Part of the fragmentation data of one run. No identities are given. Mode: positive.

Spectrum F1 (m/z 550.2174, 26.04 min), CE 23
147.1139|273
149.9911|268
228.9580|999
228.9736|759
359.6621|277
363.8185|283
466.6696|262
527.9750|293

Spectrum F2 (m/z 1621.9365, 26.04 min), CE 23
156.8912|522
179.9789|613
202.0890|999
205.6866|600
210.2413|534
228.9579|686
228.9736|581
237.4344|591
393.2221|552
984.0348|619
1480.8818|578

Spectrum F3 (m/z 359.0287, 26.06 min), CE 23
60.0822|493
62.9923|556
96.0142|503
97.1130|606
117.1507|571
118.8628|555
196.9149|484
202.0891|999
210.8275|502
307.6783|540
316.7619|506

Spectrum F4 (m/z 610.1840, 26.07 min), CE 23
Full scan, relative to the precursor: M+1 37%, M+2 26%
75.9243|36
93.0958|36
159.9301|35
221.0848|110
228.9670|66
239.0952|104
281.0514|127
299.0612|102
355.0699|999
371.0999|55
378.7572|51
415.0365|91
427.8143|35
440.5117|41
485.5947|41
489.0567|45
504.8177|34
577.1245|38
610.1841|83

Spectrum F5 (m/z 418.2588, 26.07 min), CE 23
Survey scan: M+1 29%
55.9523|522
66.0844|575
103.0570|549
137.1200|564
202.0656|999
213.0853|582
228.9622|856
228.9740|599

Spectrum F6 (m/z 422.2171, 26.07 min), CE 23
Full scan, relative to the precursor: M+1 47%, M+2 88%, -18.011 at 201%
52.0341|664
107.8857|673
109.0247|610
195.1589|661
228.9676|999

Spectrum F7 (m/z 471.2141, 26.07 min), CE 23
53.3179|139
56.1373|156
67.2991|150
74.3047|148
90.0440|151
134.7332|137
143.9996|153
471.2140|999

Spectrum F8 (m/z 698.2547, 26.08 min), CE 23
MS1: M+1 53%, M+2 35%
88.9782|613
105.0887|508
202.0890|999
228.9653|869
289.8109|542
295.1048|840
340.3593|553
487.0747|607
503.0036|572
587.9239|606

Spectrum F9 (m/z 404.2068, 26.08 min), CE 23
80.8738|809
109.0835|763
126.1518|914
153.9216|999
161.0457|992
184.1876|938
212.0018|902
261.3234|959

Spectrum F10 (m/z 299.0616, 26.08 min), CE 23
100.0268|500
139.0698|433
202.0890|999
218.2166|475
281.0503|545
299.0621|891

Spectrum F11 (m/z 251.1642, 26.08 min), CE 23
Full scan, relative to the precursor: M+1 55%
88.9779|218
126.9491|187
135.0807|284
173.8141|200
251.1631|999

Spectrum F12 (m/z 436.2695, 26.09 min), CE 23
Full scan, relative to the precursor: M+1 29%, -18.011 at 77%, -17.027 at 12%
86.9078|999
202.7878|803
280.7707|934
384.3672|818

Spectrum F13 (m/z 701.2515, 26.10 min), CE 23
76.0188|492
122.0759|455
167.1577|465
184.8822|564
202.0889|999
229.9168|495
239.2838|495
263.0357|523
311.1935|493
365.6661|525
627.9846|488

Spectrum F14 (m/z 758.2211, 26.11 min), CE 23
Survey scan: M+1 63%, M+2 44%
83.0415|59
149.0452|103
167.0556|101
202.0889|94
221.0845|165
225.0436|110
228.9687|97
239.0952|203
281.0511|318
299.0617|999
341.0181|108
355.0701|455
359.0287|394
415.0369|475
429.0886|676
475.0023|77
503.1071|631
630.0481|55
758.2253|111

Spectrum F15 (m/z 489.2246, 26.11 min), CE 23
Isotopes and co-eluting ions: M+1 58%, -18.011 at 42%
88.9782|59
171.8794|46
228.9601|60
228.9721|55
400.9864|59
489.2249|999

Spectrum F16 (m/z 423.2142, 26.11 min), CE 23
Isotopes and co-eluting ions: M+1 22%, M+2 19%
50.7054|53
63.0792|58
84.2594|58
100.6047|55
106.2588|57
106.3527|55
136.6393|62
170.7848|58
215.3984|59
228.9716|129
265.3800|56
423.2136|999

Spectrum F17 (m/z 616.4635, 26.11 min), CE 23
165.6781|128
174.7245|114
178.3905|120
178.4016|114
183.5590|135
193.8358|128
228.9657|999
251.3911|118
312.7095|130

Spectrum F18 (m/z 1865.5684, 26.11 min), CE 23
476.3643|833
596.8317|911
704.9876|835
737.8223|786
738.4976|824
776.5233|837
948.0165|858
984.8045|858
1123.0996|887
1757.0298|999

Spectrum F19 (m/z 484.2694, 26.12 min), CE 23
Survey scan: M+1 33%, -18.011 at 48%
88.9783|406
134.0992|363
202.0891|584
216.9932|348
344.8476|294
347.1368|330
414.9319|299
467.1962|331
484.2762|999

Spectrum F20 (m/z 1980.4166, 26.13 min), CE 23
202.0659|795
202.0890|999
255.2197|518
421.7693|526
687.5911|525
743.4157|563
1715.0089|638
1906.6178|573

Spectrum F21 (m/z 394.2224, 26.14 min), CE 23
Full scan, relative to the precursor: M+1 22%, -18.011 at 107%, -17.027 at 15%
78.0241|246
84.9780|312
88.9781|316
112.0936|312
150.8592|264
202.0891|488
228.9639|999
230.2446|291
337.3633|300
363.3456|296

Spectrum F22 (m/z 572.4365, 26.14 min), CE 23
228.9604|999
228.9759|253
260.1548|163
320.7365|187
528.0524|179

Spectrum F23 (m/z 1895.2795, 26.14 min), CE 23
170.6655|621
202.0657|999
269.1127|550
338.5598|530
516.8918|640
787.5350|634
1737.8522|693

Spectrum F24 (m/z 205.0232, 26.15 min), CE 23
53.9093|73
205.0232|999

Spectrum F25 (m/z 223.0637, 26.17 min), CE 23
55.0360|180
56.9370|200
65.9554|179
102.1092|199
202.0656|323
223.0634|999

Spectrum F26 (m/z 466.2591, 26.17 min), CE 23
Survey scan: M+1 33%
62.0697|548
152.0625|517
155.1326|569
158.2057|511
161.0194|584
173.0789|564
194.9833|522
202.0891|999
260.7549|640
303.2934|570
395.9093|577

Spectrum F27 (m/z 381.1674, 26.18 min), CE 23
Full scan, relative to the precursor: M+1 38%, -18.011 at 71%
56.0772|54
65.9397|53
68.0351|56
97.0551|54
98.9162|58
162.9537|71
226.1256|57
228.9627|107
381.1669|999

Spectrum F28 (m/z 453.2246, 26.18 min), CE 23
63.9440|197
77.0296|186
93.1272|161
146.9984|213
228.9623|298
281.8429|200
453.2244|999

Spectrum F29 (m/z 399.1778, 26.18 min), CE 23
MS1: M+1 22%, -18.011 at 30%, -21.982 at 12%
65.0418|172
169.8749|179
177.0844|207
202.0776|999
227.0208|190
228.9690|285
370.8690|188
374.0837|176

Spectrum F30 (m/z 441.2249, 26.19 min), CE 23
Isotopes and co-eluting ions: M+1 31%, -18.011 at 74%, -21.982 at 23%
55.9002|29
202.0780|192
228.9657|65
273.2328|28
394.4553|31
405.0551|29
441.2244|999

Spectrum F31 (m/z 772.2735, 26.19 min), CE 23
83.9568|195
107.9672|203
132.1705|196
176.8441|205
185.2401|200
202.0782|999
203.0818|213
228.8875|218
228.9642|260
412.8446|192
633.9961|192
721.6356|195

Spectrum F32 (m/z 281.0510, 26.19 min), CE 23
97.1363|192
192.2038|221
202.0779|999
228.9659|235
281.0511|814

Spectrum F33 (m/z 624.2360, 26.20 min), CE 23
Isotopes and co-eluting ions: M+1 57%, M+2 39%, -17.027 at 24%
67.9764|195
151.1187|200
202.0778|999
382.4135|210
410.4073|203
544.3903|222

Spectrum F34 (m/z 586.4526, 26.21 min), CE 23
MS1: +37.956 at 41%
133.0859|211
149.1116|180
202.0782|999
243.1242|198
368.1315|212

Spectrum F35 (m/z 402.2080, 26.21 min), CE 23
83.0085|181
92.0935|156
127.8843|197
202.0777|851
228.9622|999
295.1093|164
328.1679|164

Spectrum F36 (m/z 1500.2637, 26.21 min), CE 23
165.6946|192
202.0777|999
228.9704|231
271.4550|182
281.6380|238
322.4665|186
380.4347|190
435.1201|177
788.0533|201

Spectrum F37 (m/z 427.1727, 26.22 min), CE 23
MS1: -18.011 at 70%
79.0683|163
89.8859|222
160.9084|170
202.0777|818
228.9558|415
228.9712|756
427.1728|999

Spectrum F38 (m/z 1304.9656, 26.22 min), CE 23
202.0777|999
228.9665|430
247.0834|224
639.5230|239
749.2526|207
991.4044|210

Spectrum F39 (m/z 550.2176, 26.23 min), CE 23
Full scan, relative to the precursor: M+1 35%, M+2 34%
69.9045|699
70.9077|818
70.9374|756
74.9139|891
81.0685|752
111.8859|866
124.9968|868
160.1999|882
178.0269|999
215.0278|889
265.2057|939
394.0198|952

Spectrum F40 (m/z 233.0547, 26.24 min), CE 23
53.0548|152
113.0575|133
153.8600|162
211.7535|145
233.0547|999

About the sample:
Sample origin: Homo sapiens
Acquired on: Thermo Orbitrap Exploris 240
Preparation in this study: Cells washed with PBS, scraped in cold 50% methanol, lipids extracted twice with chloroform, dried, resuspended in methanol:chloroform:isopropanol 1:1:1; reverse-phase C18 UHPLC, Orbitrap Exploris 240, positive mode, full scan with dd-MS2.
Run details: time: 24 hours post infection; treatment: mock infection; material: cultured fibroblast cells; strain: HFF-hTERT fibroblasts
Study: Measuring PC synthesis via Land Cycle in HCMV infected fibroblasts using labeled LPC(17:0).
